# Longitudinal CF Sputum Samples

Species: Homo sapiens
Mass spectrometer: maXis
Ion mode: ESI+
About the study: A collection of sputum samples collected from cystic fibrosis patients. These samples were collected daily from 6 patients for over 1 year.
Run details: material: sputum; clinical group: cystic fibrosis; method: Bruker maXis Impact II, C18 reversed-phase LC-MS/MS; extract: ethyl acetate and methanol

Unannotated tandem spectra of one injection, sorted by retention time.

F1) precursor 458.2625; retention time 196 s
<x>291.147 272.162 231.110 216.140 215.138 202.081 185.047 129.101 110.066 102.051 86.092 84.076 72.077 70.063</x>
<intensity>155 105 63 90 999 57 60 83 132 80 171 91 67 130</intensity>

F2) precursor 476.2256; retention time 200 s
<x>294.178 229.117 217.082 201.123 187.070 159.073 156.100 147.112 136.074 129.099 120.077 110.069 102.052 86.092</x>
<intensity>147 162 117 999 144 164 161 200 125 444 205 137 256 354</intensity>

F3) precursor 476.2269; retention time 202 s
<x>202.125 201.124 187.070 181.058 157.131 156.100 147.109 141.096 129.100 120.077 110.069 102.052 86.092 84.076</x>
<intensity>130 999 175 130 189 209 139 153 392 196 202 205 382 203</intensity>

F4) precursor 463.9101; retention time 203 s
<x>454.242 356.146 267.109 253.169 221.103 215.139 136.073 120.076 112.082 110.067 102.050 87.050 86.092 70.060</x>
<intensity>199 118 122 164 131 591 122 117 200 999 125 138 219 298</intensity>

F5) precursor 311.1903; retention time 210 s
<x>236.117 235.118 209.103 207.122 181.107 166.058 162.103 157.132 129.102 120.078 111.071 110.067 86.092 70.059</x>
<intensity>73 560 167 284 127 190 135 188 66 74 98 999 674 102</intensity>

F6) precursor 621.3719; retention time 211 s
<x>558.023 540.004 477.987 413.976 340.199 331.958 289.942 215.144 185.163 129.100 120.078 101.066 84.040 70.061</x>
<intensity>358 999 364 229 416 235 316 322 380 303 744 332 345 702</intensity>

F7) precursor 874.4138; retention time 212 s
<x>757.348 553.257 502.250 456.212 402.207 401.201 383.196 355.160 286.139 284.126 274.105 213.086 185.089 86.091</x>
<intensity>80 136 207 172 164 999 119 139 138 296 92 276 136 142</intensity>

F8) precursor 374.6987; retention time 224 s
<x>230.157 229.153 217.080 181.063 154.046 139.050 129.099 120.078 102.051 88.035 86.092 84.076 84.040 70.060</x>
<intensity>118 922 385 108 167 159 999 581 212 193 145 311 164 337</intensity>

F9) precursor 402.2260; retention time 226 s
<x>373.238 259.153 254.160 237.136 203.102 195.114 185.103 174.128 173.127 128.103 120.075 113.068 86.092 70.060</x>
<intensity>204 137 677 322 278 149 320 101 999 143 160 133 372 88</intensity>

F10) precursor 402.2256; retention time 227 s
<x>373.237 259.156 254.163 237.134 203.099 195.111 185.102 173.127 128.105 120.077 115.084 113.068 86.092 70.059</x>
<intensity>161 168 512 402 266 112 489 999 112 120 113 133 501 385</intensity>

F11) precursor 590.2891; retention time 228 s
<x>439.231 421.221 340.162 322.150 265.119 240.108 239.111 193.095 182.079 165.053 137.076 136.073 110.068 102.049</x>
<intensity>266 214 390 242 95 109 577 145 492 216 97 999 176 145</intensity>

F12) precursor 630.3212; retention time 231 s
<x>293.117 281.147 265.118 240.140 187.105 171.081 136.073 129.100 120.080 115.081 110.068 86.092 84.076 70.061</x>
<intensity>136 103 261 86 170 81 999 327 98 98 87 201 90 202</intensity>

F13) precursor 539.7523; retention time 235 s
<x>492.220 474.215 355.165 345.167 235.119 226.116 205.095 188.070 183.147 159.090 146.058 120.076 110.067 70.059</x>
<intensity>289 166 166 755 821 179 175 999 164 265 232 146 254 161</intensity>

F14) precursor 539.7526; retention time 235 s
<x>363.176 345.169 235.118 226.118 205.096 188.070 183.149 159.089 146.057 110.068 101.068 86.092 84.039 70.060</x>
<intensity>176 617 530 262 150 999 216 144 255 295 167 204 222 324</intensity>

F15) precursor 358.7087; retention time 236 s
<x>263.138 259.156 254.162 237.134 195.112 185.102 174.134 173.127 128.104 120.078 116.068 115.083 113.067 86.093</x>
<intensity>176 192 353 287 278 365 87 999 176 170 151 94 121 404</intensity>

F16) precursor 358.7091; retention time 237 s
<x>259.156 254.161 237.135 195.112 185.102 173.127 128.104 120.077 116.067 115.083 113.067 112.083 86.092 70.059</x>
<intensity>305 501 460 209 454 999 166 231 302 164 212 159 711 240</intensity>

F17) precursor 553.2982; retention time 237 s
<x>325.149 306.145 297.156 229.156 229.118 201.122 129.099 120.079 116.068 115.083 113.068 110.069 86.092 72.075</x>
<intensity>262 218 999 120 128 575 476 173 229 115 150 126 320 115</intensity>

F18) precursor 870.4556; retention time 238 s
<x>739.363 640.302 629.335 628.331 497.235 469.245 400.183 399.173 398.167 370.170 287.136 215.137 213.088 186.087</x>
<intensity>142 162 188 660 641 158 123 159 999 259 304 163 124 140</intensity>

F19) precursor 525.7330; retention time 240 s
<x>273.130 260.197 256.109 240.137 199.081 170.057 169.075 160.092 159.090 130.061 129.099 104.050 86.091 84.077</x>
<intensity>302 272 188 281 295 253 337 178 894 401 999 260 249 395</intensity>

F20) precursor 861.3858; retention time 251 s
<x>861.384 856.620 170.057 159.091 141.099 136.072 130.062 120.077 115.082 113.068 112.083 101.068 86.092 70.060</x>
<intensity>999 111 173 918 127 687 262 407 113 108 157 144 594 422</intensity>

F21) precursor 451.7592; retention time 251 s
<x>401.232 384.205 373.236 356.210 259.152 255.163 254.161 237.134 195.114 185.101 173.127 112.083 86.092 70.060</x>
<intensity>167 95 170 76 80 107 375 232 92 169 999 121 320 77</intensity>

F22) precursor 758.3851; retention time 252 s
<x>758.384 628.365 532.315 527.314 325.161 288.157 270.114 201.089 187.106 173.092 136.072 129.099 120.076 84.077</x>
<intensity>87 75 99 72 63 170 60 104 999 106 136 89 99 62</intensity>

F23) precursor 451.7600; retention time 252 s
<x>401.231 384.206 373.235 302.173 259.156 254.161 237.135 195.111 185.101 174.130 173.127 128.104 86.092 70.060</x>
<intensity>144 92 161 145 106 491 302 89 234 95 999 90 391 185</intensity>

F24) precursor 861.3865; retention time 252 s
<x>861.384 856.878 854.637 854.387 850.135 159.090 141.101 136.073 130.063 120.077 115.083 112.084 86.092 70.060</x>
<intensity>999 73 78 73 64 324 81 314 183 211 54 93 287 129</intensity>

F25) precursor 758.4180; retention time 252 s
<x>741.455 470.221 357.140 288.154 288.124 215.138 201.084 199.107 188.108 187.107 173.091 102.050 86.091 70.060</x>
<intensity>41 80 52 129 45 49 77 47 112 999 88 45 145 81</intensity>

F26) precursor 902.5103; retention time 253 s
<x>902.509 803.438 702.388 685.374 601.345 573.356 454.277 384.206 356.208 302.174 254.162 237.133 212.137 185.090</x>
<intensity>999 84 38 28 60 49 96 87 27 48 34 72 28 36</intensity>

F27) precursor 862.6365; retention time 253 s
<x>862.637 861.136 860.885 854.636 854.385 854.137 159.089 141.098 136.073 130.062 120.078 112.084 86.092 70.059</x>
<intensity>91 999 546 87 106 118 415 99 377 212 382 133 300 115</intensity>

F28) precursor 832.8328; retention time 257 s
<x>767.303 699.241 656.249 541.222 455.177 442.148 425.120 360.103 340.152 245.076 230.159 229.154 86.090 70.060</x>
<intensity>58 93 71 59 202 59 67 65 73 58 127 999 100 195</intensity>

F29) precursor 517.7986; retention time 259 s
<x>499.323 201.122 201.087 185.127 174.130 173.126 129.099 121.081 120.078 102.051 90.050 86.092 84.077 84.040</x>
<intensity>110 456 451 96 140 926 436 134 999 294 123 273 240 271</intensity>

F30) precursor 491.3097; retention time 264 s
<x>469.368 468.366 383.277 366.252 355.282 284.126 253.166 225.169 203.138 155.080 102.050 86.092 84.039 70.060</x>
<intensity>261 720 294 224 383 321 356 527 212 292 226 999 286 221</intensity>

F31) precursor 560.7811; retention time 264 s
<x>398.169 380.144 288.137 287.134 251.104 224.111 223.106 213.086 185.166 178.086 136.072 132.098 129.099 86.092</x>
<intensity>319 226 83 293 390 81 999 136 110 102 173 118 111 176</intensity>

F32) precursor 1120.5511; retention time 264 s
<x>1120.554 989.476 890.384 741.408 630.332 629.332 628.332 611.324 610.319 497.240 493.236 398.168 380.147 223.105</x>
<intensity>325 103 125 152 94 346 999 92 88 241 88 446 277 123</intensity>

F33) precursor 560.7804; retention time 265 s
<x>399.178 398.167 380.147 287.137 270.108 251.104 224.113 223.108 213.088 136.073 132.100 86.093 72.076 70.060</x>
<intensity>119 393 313 380 346 445 189 999 169 236 163 255 182 170</intensity>

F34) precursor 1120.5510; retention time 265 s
<x>1120.546 989.461 890.396 741.403 629.337 628.331 611.300 497.236 493.229 399.167 398.168 380.144 251.101 223.108</x>
<intensity>256 167 159 144 270 999 128 321 120 110 361 352 154 212</intensity>

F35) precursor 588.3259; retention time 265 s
<x>574.337 573.333 460.246 261.160 253.164 244.096 243.132 233.165 226.080 136.077 121.080 120.078 110.067 86.092</x>
<intensity>91 200 108 223 63 124 109 560 71 89 85 999 91 295</intensity>

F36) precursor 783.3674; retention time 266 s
<x>466.193 416.238 415.234 370.142 369.141 318.182 258.110 241.082 211.143 183.148 181.094 159.090 101.066 70.060</x>
<intensity>241 98 336 206 999 164 85 226 381 500 87 82 295 159</intensity>

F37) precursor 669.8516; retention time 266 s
<x>559.276 374.171 345.147 313.157 227.103 199.108 197.166 166.086 159.089 129.097 121.077 120.078 86.090 84.075</x>
<intensity>79 82 115 129 177 108 109 269 63 128 76 999 74 68</intensity>

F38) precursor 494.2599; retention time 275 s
<x>424.700 372.165 235.121 226.101 225.097 208.071 207.125 197.103 166.060 155.080 136.072 110.068 86.092 70.061</x>
<intensity>144 265 200 119 759 207 167 261 204 190 261 999 469 190</intensity>

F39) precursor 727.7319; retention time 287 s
<x>490.225 377.146 349.155 293.115 230.077 215.138 188.146 187.143 136.072 129.098 120.077 101.066 86.092 74.054</x>
<intensity>80 133 140 93 257 235 101 999 158 96 372 72 288 73</intensity>

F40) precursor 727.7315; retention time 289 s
<x>377.144 349.150 233.164 230.075 229.152 215.137 188.143 187.144 173.051 143.114 136.073 120.077 101.067 86.092</x>
<intensity>128 174 89 250 95 125 100 999 88 130 233 436 95 340</intensity>

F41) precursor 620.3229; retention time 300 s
<x>558.017 540.005 477.995 475.987 455.983 323.150 288.208 235.108 207.111 129.102 120.076 110.065</x>
<intensity>283 962 364 294 381 270 196 503 999 206 716 230</intensity>

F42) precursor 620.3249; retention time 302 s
<x>558.020 540.003 477.989 475.991 455.985 86.094</x>
<intensity>385 999 473 377 261 329</intensity>

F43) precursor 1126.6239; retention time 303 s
<x>1126.629</x>
<intensity>999</intensity>

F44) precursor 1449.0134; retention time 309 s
<x>877.471 876.458 761.404 731.395 730.395 729.392 633.344 632.335 615.331 614.333 536.288 535.295 438.236 264.166</x>
<intensity>47 141 37 70 446 999 63 228 96 141 114 214 159 59</intensity>

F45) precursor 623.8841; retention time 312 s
<x>622.031 558.019 540.006 477.986 415.977 391.972 321.170 187.142 157.093 132.101 127.087 123.039 110.068 86.093</x>
<intensity>999 81 174 98 43 47 43 87 55 43 43 47 48 63</intensity>

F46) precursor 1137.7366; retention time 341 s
<x>366.137 292.100 274.092 215.139 205.088 204.085 197.044 187.141 186.073 168.062 167.029 144.062 138.053 126.050</x>
<intensity>555 342 810 313 111 999 134 192 155 462 144 96 737 212</intensity>

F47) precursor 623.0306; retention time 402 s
<x>623.029 541.010 540.009 477.987 475.992 309.944 309.133 279.122 181.085 125.989</x>
<intensity>999 287 422 709 243 251 251 323 255 259</intensity>

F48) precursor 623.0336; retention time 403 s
<x>623.030 558.023 540.008 475.989 455.987 393.975 247.129</x>
<intensity>978 510 999 606 308 430 324</intensity>

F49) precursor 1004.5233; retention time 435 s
<x>447.185 343.196 284.128 283.129 267.118 230.153 219.148 215.139 187.143 136.073 129.098 120.077 101.067 84.042</x>
<intensity>261 201 322 325 163 126 143 370 999 630 126 142 504 138</intensity>

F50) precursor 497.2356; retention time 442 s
<x>313.161 295.151 293.154 276.148 275.143 265.159 260.120 247.147 205.066 179.084 171.078 159.079 135.078 121.061</x>
<intensity>312 366 791 309 999 634 232 217 432 249 248 197 196 666</intensity>

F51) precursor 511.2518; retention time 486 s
<x>509.389 508.375 267.112 211.094 185.076 184.071 181.083 166.061 137.057 124.996 123.038 105.107 104.102 86.091</x>
<intensity>46 246 46 48 64 999 50 62 73 117 97 69 618 109</intensity>

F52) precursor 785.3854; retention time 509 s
<x>606.551 605.553 603.529 369.189 354.298 341.312 339.292 295.156 267.261 265.250 185.075 184.071 146.983 123.038</x>
<intensity>222 710 137 83 85 90 178 97 78 84 77 999 84 85</intensity>

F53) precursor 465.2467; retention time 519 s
<x>448.322 392.295 313.332 312.326 295.320 294.316 155.008 98.979</x>
<intensity>25 37 41 182 175 999 50 44</intensity>

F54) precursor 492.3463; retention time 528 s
<x>418.311 338.340 321.332 320.332 279.121 249.187 249.110 223.090 155.008 123.112</x>
<intensity>65 241 218 999 85 58 94 54 75 80</intensity>

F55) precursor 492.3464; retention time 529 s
<x>492.343 475.348 474.337 418.309 339.332 338.343 321.335 320.332 155.008 123.077 123.037 109.099 99.040 98.980</x>
<intensity>123 32 42 45 35 268 330 999 117 33 52 38 40 32</intensity>

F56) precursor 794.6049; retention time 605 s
<x>607.555 606.556 605.550 352.291 341.309 339.288 265.251 255.122 185.073 184.072 124.997 123.038 95.079 86.091</x>
<intensity>89 346 296 63 56 45 44 43 70 999 44 49 48 43</intensity>

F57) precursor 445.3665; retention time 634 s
<x>445.365 443.351 313.164 237.144 197.072 137.055 123.036 109.098 97.060</x>
<intensity>999 34 32 64 34 39 125 61 31</intensity>

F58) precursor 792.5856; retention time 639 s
<x>606.556 605.553 186.077 185.076 184.072 109.097 86.092</x>
<intensity>55 137 23 113 999 23 48</intensity>

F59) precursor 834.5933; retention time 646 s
<x>816.583 494.491 493.482 492.478 474.469 282.283 265.270 264.270 254.243 237.241 236.238 224.236 184.073 123.039</x>
<intensity>115 83 235 734 163 195 128 999 93 159 979 112 989 119</intensity>

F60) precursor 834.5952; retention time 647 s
<x>493.486 492.479 282.280 265.267 264.270 254.249 237.239 236.239 235.132 185.073 184.072 181.081 137.056 123.039</x>
<intensity>144 459 102 73 454 180 139 600 69 101 999 64 76 108</intensity>

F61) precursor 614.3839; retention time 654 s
<x>282.276 265.274 264.270 252.271 204.090 195.099 193.084 186.074 181.084 168.065 144.064 138.052 126.054 123.039</x>
<intensity>109 161 999 96 61 59 77 99 84 118 69 770 87 110</intensity>

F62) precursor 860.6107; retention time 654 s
<x>519.497 518.495 500.483 488.490 281.267 280.265 263.256 262.253 256.268 250.252 237.105 184.071 124.997 123.036</x>
<intensity>86 332 100 34 42 144 158 999 26 87 26 371 26 25</intensity>

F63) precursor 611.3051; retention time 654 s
<x>520.516 282.281 265.271 264.270 253.104 209.076 204.086 186.075 181.083 168.062 144.060 138.053 126.052 123.038</x>
<intensity>95 176 108 999 93 85 106 96 89 83 86 602 129 176</intensity>

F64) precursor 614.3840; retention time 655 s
<x>520.509 282.279 265.273 264.268 252.268 204.086 186.077 168.063 144.063 139.054 138.053 137.055 126.052 123.039</x>
<intensity>105 156 238 999 174 90 82 133 121 74 859 61 139 72</intensity>

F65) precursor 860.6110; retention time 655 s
<x>519.496 518.495 500.483 295.151 280.263 264.268 263.256 262.253 253.143 250.256 237.107 184.072 137.056 123.038</x>
<intensity>90 272 88 41 159 59 144 999 43 105 41 628 52 70</intensity>

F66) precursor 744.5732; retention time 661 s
<x>606.556 605.556 604.536 603.536 602.525 601.520 265.251 237.111 193.087 185.075 184.072 181.084 137.056 123.039</x>
<intensity>34 110 52 159 40 82 33 27 29 74 999 26 26 26</intensity>

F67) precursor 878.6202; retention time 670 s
<x>536.501 519.496 518.492 305.980 282.282 265.269 264.269 252.273 251.126 185.074 184.072 181.085 137.051 123.039</x>
<intensity>145 68 148 53 95 83 606 113 55 58 999 61 55 71</intensity>

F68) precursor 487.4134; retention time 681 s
<x>487.413 485.403 485.267 239.127 235.135 209.077 208.105 151.071 149.132 141.053 137.057 123.079 123.038 109.100</x>
<intensity>999 131 42 56 58 45 44 47 51 48 48 44 119 58</intensity>

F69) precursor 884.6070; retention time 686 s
<x>884.606 351.179 295.111 253.089 249.103 237.107 221.114 209.073 197.073 193.084 184.071 181.083 179.070 123.037</x>
<intensity>999 25 19 17 17 27 21 20 16 27 130 19 16 39</intensity>

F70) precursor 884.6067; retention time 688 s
<x>884.607 722.558 385.188 365.105 325.166 264.269 255.121 237.110 197.077 193.083 184.073 181.084 151.072 123.038</x>
<intensity>999 13 11 12 12 14 12 16 11 17 87 11 11 35</intensity>

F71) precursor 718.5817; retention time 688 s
<x>556.533 539.526 538.524 520.510 318.300 300.289 282.280 264.269 256.264 255.120 193.083 184.072 137.054 123.039</x>
<intensity>301 320 906 158 252 466 643 251 132 118 141 999 150 211</intensity>

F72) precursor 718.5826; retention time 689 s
<x>557.533 556.532 539.525 538.521 520.505 361.271 318.300 300.291 282.278 264.266 193.081 184.072 137.053 123.038</x>
<intensity>128 165 345 766 143 145 252 480 348 180 88 999 105 119</intensity>

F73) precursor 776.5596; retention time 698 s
<x>731.502 721.479 575.507 387.287 362.283 361.275 185.072 184.073 146.980 135.114 123.041 107.082 95.081 86.092</x>
<intensity>43 47 66 105 56 115 47 999 104 44 58 47 50 72</intensity>

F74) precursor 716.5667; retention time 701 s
<x>518.500 397.184 353.157 313.159 282.281 265.272 264.271 255.123 252.272 184.073 183.062 181.082 137.054 123.038</x>
<intensity>142 75 81 71 215 123 505 87 76 999 133 104 137 221</intensity>

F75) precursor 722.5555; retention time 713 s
<x>722.556 681.484 585.529 361.274 339.291 337.272 279.270 255.121 197.078 185.077 184.072 164.006 137.057 109.098</x>
<intensity>999 32 29 60 28 31 50 34 28 48 754 37 51 33</intensity>

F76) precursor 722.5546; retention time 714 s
<x>722.556 361.276 337.273 279.269 235.130 207.100 195.100 193.082 185.078 184.072 181.083 164.007 137.093 95.081</x>
<intensity>762 124 122 69 45 43 50 69 93 999 62 63 48 43</intensity>

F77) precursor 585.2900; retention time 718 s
<x>529.459 329.158 323.144 313.162 281.138 267.122 255.121 251.122 223.094 221.117 181.080 137.055 123.038 121.058</x>
<intensity>330 347 446 354 350 317 322 325 317 409 374 399 999 317</intensity>

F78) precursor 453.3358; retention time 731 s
<x>453.333 451.224 267.120 249.109 237.108 235.129 223.093 209.077 207.099 193.082 188.040 187.036 181.083 123.038</x>
<intensity>79 46 69 57 65 77 65 73 60 61 106 999 72 151</intensity>

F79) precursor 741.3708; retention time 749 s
<x>739.599 385.187 369.186 255.119 237.109 211.096 209.080 197.081 195.100 184.072 181.081 137.054 123.039 121.059</x>
<intensity>70 56 52 63 79 59 71 77 141 999 79 86 158 65</intensity>

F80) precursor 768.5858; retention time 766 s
<x>627.541 341.304 329.156 295.153 255.121 251.124 249.113 197.079 193.083 184.073 181.086 146.979 137.055 123.039</x>
<intensity>132 96 57 67 119 58 56 59 69 999 89 55 80 179</intensity>

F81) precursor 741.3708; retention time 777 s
<x>369.188 365.189 325.163 323.158 311.148 255.117 253.106 251.126 197.076 195.104 184.072 181.083 137.053 123.038</x>
<intensity>116 101 133 108 107 101 106 99 140 135 999 116 159 194</intensity>

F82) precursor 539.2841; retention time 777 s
<x>293.165 282.281 279.121 265.274 264.270 239.089 237.109 223.097 221.116 209.076 181.083 179.106 137.056 123.039</x>
<intensity>128 177 157 187 999 153 209 138 158 129 295 130 207 600</intensity>

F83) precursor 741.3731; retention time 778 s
<x>385.183 367.174 329.156 309.169 309.132 267.116 253.103 237.108 209.078 193.082 184.072 181.082 137.057 123.040</x>
<intensity>109 103 105 140 103 97 162 137 126 89 999 203 144 263</intensity>

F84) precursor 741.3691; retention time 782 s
<x>425.210 385.181 383.204 255.121 211.089 209.083 195.099 193.083 185.077 184.072 181.085 163.075 137.055 123.038</x>
<intensity>121 96 111 147 110 110 140 113 101 999 144 101 169 382</intensity>

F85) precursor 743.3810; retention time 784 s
<x>385.185 383.201 381.191 335.222 329.156 255.124 237.109 223.096 209.077 193.080 184.072 183.063 137.055 123.039</x>
<intensity>125 117 77 70 93 105 144 110 106 92 999 72 202 248</intensity>

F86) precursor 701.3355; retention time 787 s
<x>699.588 397.185 341.160 339.293 329.161 255.120 209.075 195.099 193.082 184.072 183.063 181.085 137.055 123.041</x>
<intensity>192 110 128 191 112 203 120 108 162 999 119 101 164 248</intensity>

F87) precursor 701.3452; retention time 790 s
<x>699.633 697.611 385.184 339.288 329.160 325.167 255.118 253.099 209.081 195.095 184.073 181.082 137.055 123.037</x>
<intensity>154 133 155 198 135 143 137 131 181 141 999 243 130 283</intensity>

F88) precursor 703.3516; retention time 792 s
<x>339.294 329.157 313.160 267.120 255.122 221.114 195.101 193.083 184.072 183.063 181.081 137.054 123.038 121.058</x>
<intensity>96 159 96 100 171 109 99 99 999 111 130 132 291 88</intensity>

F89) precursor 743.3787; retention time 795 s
<x>741.637 387.199 381.190 255.122 251.128 237.112 209.080 197.077 193.082 184.073 183.062 181.084 137.057 123.040</x>
<intensity>114 104 122 218 102 161 95 179 123 999 95 133 157 344</intensity>

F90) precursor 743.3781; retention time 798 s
<x>385.185 383.203 267.117 255.119 253.102 251.124 209.081 195.099 193.085 184.072 181.082 179.067 137.053 123.038</x>
<intensity>269 133 152 343 197 151 165 201 151 999 248 125 154 429</intensity>

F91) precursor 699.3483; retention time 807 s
<x>385.189 367.210 295.151 267.121 255.121 253.105 251.124 209.077 195.097 193.084 184.072 181.083 137.055 123.039</x>
<intensity>189 151 168 155 226 158 166 298 235 144 999 283 295 334</intensity>
